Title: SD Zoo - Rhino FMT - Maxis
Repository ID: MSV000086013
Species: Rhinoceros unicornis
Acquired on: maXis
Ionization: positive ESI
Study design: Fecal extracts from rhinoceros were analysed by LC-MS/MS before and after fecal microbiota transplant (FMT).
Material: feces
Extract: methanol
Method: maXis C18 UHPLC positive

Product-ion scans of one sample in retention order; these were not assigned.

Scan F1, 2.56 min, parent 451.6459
97.030 141
130.049 56
159.068 40
168.068 74
177.077 34
178.049 27
187.061 23
196.060 39
204.089 999
205.091 147
214.069 33
224.059 35

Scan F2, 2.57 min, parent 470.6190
97.030 46
177.079 59
197.032 39
204.059 39
204.089 999
205.091 195
272.050 53
298.029 71
316.034 169
364.048 62

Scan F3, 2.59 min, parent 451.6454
69.034 24
97.029 137
130.050 27
138.055 27
168.067 55
177.078 74
178.038 28
187.061 25
196.059 65
204.089 999
205.084 101
210.014 25
242.062 38
292.076 33

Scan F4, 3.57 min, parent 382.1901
99.044 165
148.056 125
150.057 152
161.068 125
197.076 122
209.078 208
211.093 229
245.069 261
263.082 245
267.061 146
277.096 143
293.179 167
294.105 122
347.166 282
349.186 146
379.685 144
380.183 208
382.191 999

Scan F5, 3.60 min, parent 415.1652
137.064 30
153.025 33
171.034 61
189.046 71
207.057 24
209.049 183
209.079 66
223.090 34
227.060 640
227.103 23
228.062 86
245.070 999
246.076 98
247.076 27
249.064 22
255.118 28
263.081 842
264.088 94
265.083 38
281.088 64
287.162 26
413.163 21
413.209 51
413.270 28
415.163 113

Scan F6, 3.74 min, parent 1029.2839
343.088 38
369.066 310
370.067 61
387.077 999
388.080 202
389.081 35
699.175 882
700.177 381
701.181 92
702.179 27

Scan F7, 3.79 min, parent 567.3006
86.094 31
133.087 34
177.113 28
209.079 40
259.139 28
295.142 31
353.096 44
369.059 36
387.076 48
393.206 38
514.154 29
521.267 28
525.284 40
564.171 29
564.293 308
564.795 191
565.292 119
567.300 999

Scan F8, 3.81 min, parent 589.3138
89.060 57
89.891 25
109.100 19
133.088 31
134.088 26
148.078 21
177.108 22
257.134 19
285.082 18
287.136 26
343.129 22
367.087 20
374.191 22
375.089 19
387.081 30
389.187 21
393.213 36
558.014 24
564.294 30
564.795 22
586.302 328
586.803 180
587.303 81
587.804 38
589.312 999

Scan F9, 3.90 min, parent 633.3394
89.061 28
133.086 44
137.060 12
177.115 21
239.142 10
245.134 9
251.080 11
261.135 14
277.099 14
282.099 9
283.102 11
287.139 29
301.120 12
303.136 28
305.152 40
311.111 11
321.147 19
323.150 29
325.161 12
331.179 9
333.067 67
343.170 22
344.178 23
349.188 19
375.204 10
393.205 15
437.190 10
437.232 30
469.255 10
533.112 10
608.315 13
609.325 10
630.332 196
630.835 128
631.331 53
633.338 999

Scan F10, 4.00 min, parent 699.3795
81.071 9
89.061 52
109.066 9
111.045 20
131.070 11
133.085 40
137.060 20
140.070 9
175.101 10
177.112 39
199.094 10
217.105 9
287.152 9
305.157 13
331.176 17
349.180 18
375.199 9
377.154 9
393.218 10
419.226 9
437.239 33
438.237 10
481.268 28
499.168 9
525.288 22
526.300 11
569.306 12
613.337 20
674.360 20
674.858 11
696.371 181
696.871 110
697.307 16
697.375 78
697.873 21
699.378 999

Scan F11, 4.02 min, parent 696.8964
89.061 570
90.063 92
119.046 82
120.082 101
123.043 99
129.095 86
133.087 999
137.058 106
155.072 203
175.096 181
177.113 390
178.115 96
195.101 100
209.084 81
237.090 77
239.147 156
241.108 79
277.097 206
287.147 135
305.159 101
315.121 86
331.144 77
331.174 130
333.061 114
385.218 79
411.201 99
419.175 83
437.237 134
443.193 170
455.251 77
481.260 369
499.158 81
525.291 158
599.281 89
606.118 78
611.342 79

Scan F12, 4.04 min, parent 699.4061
89.061 616
99.046 143
107.051 147
119.050 147
131.072 188
133.088 999
147.047 111
166.091 110
177.112 468
195.067 121
263.104 140
277.094 175
333.070 139
357.124 113
371.168 130
375.200 115
429.144 127
437.237 134
481.265 110
525.286 126
551.321 106
696.368 299
696.858 311
697.376 102

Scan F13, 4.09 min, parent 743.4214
89.060 999
133.087 885
155.071 407
177.113 628
331.176 349
369.151 226
396.107 202
465.105 200
507.112 200
562.181 237
569.313 208
641.126 200
725.351 226
740.394 431
740.909 216

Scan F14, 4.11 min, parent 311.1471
81.071 38
92.047 39
93.074 52
95.088 88
105.068 67
107.051 42
108.046 77
121.102 66
123.077 46
123.118 52
131.003 50
131.087 51
147.116 59
156.017 52
156.078 191
163.075 80
165.055 48
205.076 108
206.084 379
207.091 135
216.073 40
217.080 52
219.112 59
230.083 39
235.083 99
236.162 87
249.055 92
263.045 42
263.082 999
264.085 244
265.091 53
281.093 115
292.236 77
293.227 63
295.062 63
309.084 117

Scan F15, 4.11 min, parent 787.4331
89.062 37
133.086 57
163.078 16
167.073 19
177.052 21
177.114 31
195.119 17
481.268 19
569.308 16
613.338 22
657.366 24
719.144 17
784.431 88
784.918 130
785.443 32
785.914 37
787.429 999

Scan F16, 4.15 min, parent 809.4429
133.086 158
147.046 56
177.091 52
287.078 51
459.157 49
525.298 74
569.330 49
606.553 54
806.443 129
806.933 112
807.247 54
807.442 68
809.442 999

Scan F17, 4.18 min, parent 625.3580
393.973 24
455.986 21
475.995 30
477.992 55
540.007 126
541.012 20
558.014 43
622.029 999
623.033 248

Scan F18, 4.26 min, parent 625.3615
393.970 28
413.977 23
468.250 23
475.993 32
477.990 59
540.007 129
541.009 25
558.018 40
622.029 999
623.032 252

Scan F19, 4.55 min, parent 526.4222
114.092 74
123.043 41
140.145 32
143.069 27
153.055 32
177.093 26
181.079 36
199.182 87
209.080 52
214.095 26
216.207 67
237.108 25
262.069 28
267.119 31
271.075 26
311.149 28
315.052 42
316.058 65
331.083 970
332.083 200
404.280 24
411.245 33
437.123 26
465.372 25
467.392 66
476.295 25
480.334 35
510.425 25
523.294 30
524.353 48
524.402 126
526.422 999

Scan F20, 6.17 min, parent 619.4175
123.043 36
168.003 51
186.966 34
189.162 45
207.177 53
208.961 32
248.980 49
269.937 52
287.953 45
289.948 39
290.925 45
291.938 38
292.925 37
309.954 53
313.276 48
329.960 40
331.956 89
333.953 33
351.960 69
353.952 41
371.968 34
393.972 248
411.981 41
413.975 142
415.971 83
435.328 33
453.333 49
455.987 193
457.989 84
475.996 203
477.991 459
478.980 38
532.306 35
540.006 999
541.013 79
558.018 322

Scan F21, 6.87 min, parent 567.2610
123.043 39
181.083 33
209.082 84
221.117 42
251.084 28
267.123 34
271.113 36
279.123 27
293.143 33
293.169 26
295.109 24
323.147 26
325.165 27
379.178 29
451.223 25
477.283 28
480.237 29
496.274 27
505.237 23
506.228 34
521.267 28
523.268 92
524.273 30
525.280 24
533.290 24
537.256 38
538.219 23
539.223 63
539.265 60
540.269 56
543.292 42
545.315 35
551.273 24
565.244 999
565.355 56
567.260 967

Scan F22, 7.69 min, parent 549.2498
120.052 21
123.044 25
133.100 20
179.068 19
197.079 31
211.092 25
221.114 30
233.157 28
237.111 30
249.109 32
255.123 22
295.146 18
421.230 33
422.247 29
423.255 27
433.197 32
447.213 37
449.236 29
450.244 24
451.241 22
461.193 23
463.250 21
478.239 141
479.249 64
492.226 18
493.261 90
495.272 38
521.256 296
522.259 90
523.271 111
524.271 29
531.251 20
533.267 31
546.476 20
547.311 27
549.251 999

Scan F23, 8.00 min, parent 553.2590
123.043 62
133.101 38
137.060 40
164.076 33
179.067 50
181.084 35
191.032 28
195.101 28
197.080 77
223.097 32
237.109 54
251.127 51
267.119 49
281.136 43
293.140 42
295.152 63
311.144 28
351.188 28
353.148 30
419.180 58
550.258 39
550.348 30
550.630 83
551.276 109
551.365 38
551.641 53
553.257 999

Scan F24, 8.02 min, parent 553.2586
111.085 44
121.062 77
123.042 140
137.059 80
177.087 64
179.065 45
179.104 45
181.084 91
193.082 78
209.077 53
237.111 78
251.122 46
253.106 78
279.122 47
295.155 50
309.126 42
309.161 49
311.151 71
323.144 84
349.168 42
363.187 43
365.165 42
419.179 60
478.232 51
493.276 51
523.274 50
550.619 57
551.270 164
551.344 46
551.387 60
551.632 54
553.256 999

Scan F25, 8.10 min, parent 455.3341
113.065 38
121.063 58
123.041 99
137.060 166
165.053 57
179.106 50
181.083 76
183.065 63
193.085 61
193.120 45
195.099 78
197.080 45
209.078 116
223.094 50
235.132 44
237.111 42
263.131 49
267.123 64
271.094 41
295.152 64
455.334 999

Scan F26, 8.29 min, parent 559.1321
123.044 158
125.021 36
137.060 83
163.073 39
165.053 94
167.070 55
179.104 42
181.084 171
195.097 111
197.077 72
207.101 43
209.076 113
211.097 49
223.093 124
237.110 155
238.117 45
251.126 137
252.136 44
253.142 62
255.115 64
271.112 54
283.118 47
289.175 38
295.153 157
299.064 66
301.212 112
311.148 118
341.154 50
355.186 41
357.073 58
369.189 65
427.265 44
557.286 123
559.132 999

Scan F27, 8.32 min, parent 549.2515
123.042 91
137.058 61
155.076 36
163.075 40
179.067 64
181.086 42
193.081 46
197.079 80
209.080 34
237.110 83
267.118 44
283.115 39
477.226 40
489.224 64
491.252 39
493.267 37
503.247 103
521.254 82
547.292 53
549.250 999

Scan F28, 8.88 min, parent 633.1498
121.063 53
123.041 168
137.057 66
138.064 47
165.053 50
177.087 45
179.068 47
181.084 104
182.088 48
195.100 65
197.078 138
197.114 58
211.094 49
223.093 65
226.951 59
235.102 53
235.141 45
237.111 160
251.126 48
255.122 115
265.138 45
283.119 59
295.152 134
305.134 58
311.144 78
313.163 47
325.164 57
327.144 55
329.157 153
329.242 137
363.173 46
385.186 105
411.202 51
631.319 70
631.365 55
633.148 999

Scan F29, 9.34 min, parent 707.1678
123.043 59
164.079 21
165.051 16
181.084 30
193.084 40
195.098 26
196.104 17
197.079 28
206.899 17
209.079 14
211.093 15
216.929 14
237.112 29
251.125 17
253.109 16
267.127 21
271.120 22
281.136 15
283.116 27
295.153 21
311.145 20
323.145 16
329.156 35
337.161 15
337.200 16
351.173 17
355.069 28
357.070 19
369.192 22
385.184 21
399.208 19
403.202 15
437.199 18
443.230 14
705.379 17
707.168 999

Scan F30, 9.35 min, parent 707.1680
123.043 55
137.060 31
164.081 15
181.083 42
195.101 19
197.077 25
209.078 24
211.095 37
213.113 13
223.059 18
223.099 15
225.119 14
226.957 16
237.110 41
247.162 13
253.112 15
255.120 13
271.112 24
279.125 21
285.012 13
295.154 19
309.127 13
311.151 16
312.116 12
329.160 36
351.177 13
357.077 25
362.020 13
381.190 19
385.186 29
403.188 16
405.194 13
431.087 15
705.357 24
705.505 14
707.168 999

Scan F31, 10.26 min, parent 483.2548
123.042 851
137.058 314
153.052 106
163.073 162
165.054 111
177.087 188
179.068 367
181.085 429
184.891 102
193.081 202
195.099 440
197.081 221
209.080 254
209.116 195
219.098 147
221.115 115
223.093 249
235.132 343
237.111 999
238.114 146
251.127 266
253.108 146
253.142 149
279.120 110
279.161 122
293.133 185
295.151 526
307.150 106
309.167 103
311.146 159
351.177 162
353.191 204
365.198 111
481.235 254
481.274 208
483.254 206

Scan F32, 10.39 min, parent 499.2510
121.063 189
123.042 914
137.059 310
158.965 220
165.053 172
177.091 174
179.068 309
179.104 178
181.084 761
183.063 213
193.085 254
195.099 615
197.079 252
209.079 218
211.096 138
223.095 325
235.130 285
237.111 999
239.092 179
251.128 384
253.106 199
255.122 323
267.118 140
269.139 126
279.120 126
293.135 141
293.173 142
295.154 369
307.151 147
309.130 120
309.166 252
311.150 165
325.170 145
369.186 165
497.272 412
499.247 204

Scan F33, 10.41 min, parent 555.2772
121.065 201
123.043 671
137.058 395
158.967 205
163.076 167
177.090 218
179.070 306
181.085 597
183.063 165
193.084 333
195.099 412
197.080 198
209.079 230
221.116 281
223.096 245
226.950 173
235.131 324
237.110 999
251.126 505
253.104 205
253.141 202
255.117 217
267.122 262
293.140 161
295.152 621
307.151 174
309.133 210
309.165 241
311.145 355
313.163 174
325.161 164
349.163 164
351.179 250
367.207 171
552.641 176
553.296 393

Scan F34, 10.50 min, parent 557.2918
90.977 202
123.042 999
137.057 421
158.965 152
165.052 200
179.069 317
179.107 230
181.085 633
183.064 208
193.084 344
195.101 469
197.079 251
209.080 393
216.923 147
221.118 161
223.094 323
235.131 233
237.111 690
238.112 185
239.089 130
251.127 390
253.105 185
253.143 157
255.124 198
267.123 230
293.170 132
295.152 530
309.169 232
311.147 352
325.162 174
351.177 166
353.191 139
367.209 252
369.190 154
555.308 314
557.293 248

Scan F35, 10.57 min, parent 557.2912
121.064 163
123.042 819
137.057 647
158.966 182
177.089 202
179.068 238
179.104 169
181.085 779
193.085 253
195.100 740
197.079 504
209.079 411
216.923 167
223.096 238
226.953 271
235.131 243
237.110 999
239.090 175
239.124 255
251.125 321
255.124 281
267.124 325
293.139 191
295.152 668
307.154 181
309.172 190
311.149 410
311.180 165
313.164 199
329.156 164
351.178 165
365.196 215
367.201 163
425.211 206
555.307 221
557.291 429

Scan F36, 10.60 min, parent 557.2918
90.977 162
123.042 930
132.990 159
137.058 355
139.074 175
158.966 382
164.078 156
165.053 177
179.068 172
181.084 707
193.085 261
195.099 748
197.080 247
209.077 358
216.924 271
221.112 211
223.094 281
226.952 308
235.130 162
237.110 999
239.124 235
251.126 422
253.102 249
253.142 195
255.121 390
269.135 189
293.136 157
295.152 704
309.129 184
309.168 220
311.148 295
351.178 179
367.212 235
369.188 155
555.292 290
555.311 315

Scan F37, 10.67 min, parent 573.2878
121.063 174
123.043 999
137.058 321
177.089 210
179.067 238
181.084 461
193.084 303
195.099 481
197.079 509
209.083 189
211.096 208
221.116 174
223.097 266
235.133 164
237.110 705
251.125 349
253.141 192
255.123 269
267.120 159
269.137 272
281.138 150
293.136 276
295.151 489
309.165 168
311.144 366
313.162 252
323.149 163
325.160 257
329.158 291
351.180 171
369.190 242
383.204 195
443.224 181
571.275 243
571.310 212
573.292 243

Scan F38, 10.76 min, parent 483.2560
123.042 502
137.058 252
139.073 94
151.074 112
165.054 140
177.088 99
179.069 388
179.106 127
181.084 370
193.083 225
195.100 420
197.078 210
209.079 346
209.115 131
221.113 110
223.094 218
235.130 380
237.111 999
238.116 127
239.091 151
251.125 190
253.141 141
255.122 110
277.142 183
293.132 176
293.174 119
295.153 570
309.136 111
309.166 109
311.147 118
335.183 125
351.179 177
353.191 151
481.239 169
481.266 180
483.252 309

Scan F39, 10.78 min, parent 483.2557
123.042 717
137.058 239
163.073 141
165.051 133
177.091 146
179.068 558
179.104 134
181.084 432
193.085 280
195.099 494
197.080 224
209.080 178
209.113 155
221.078 105
221.116 266
223.096 212
235.130 303
237.109 999
238.114 175
249.111 107
251.123 217
255.123 115
267.124 154
279.152 103
281.136 98
291.157 146
293.137 219
293.173 103
295.153 883
309.165 135
311.149 139
353.193 280
393.219 96
481.244 312
481.273 316
483.253 293

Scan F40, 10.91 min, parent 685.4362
123.043 19
137.059 18
158.965 13
179.066 9
181.085 13
193.084 8
195.101 15
197.081 11
209.082 10
211.094 9
216.923 9
226.950 13
235.130 7
237.110 26
251.124 13
253.105 9
253.140 9
255.121 13
267.121 7
271.118 8
295.153 14
309.168 13
311.148 13
323.146 9
325.161 9
327.143 9
329.160 12
341.155 11
351.182 9
353.191 9
367.175 12
369.191 14
381.189 11
385.181 8
683.351 9
685.435 999
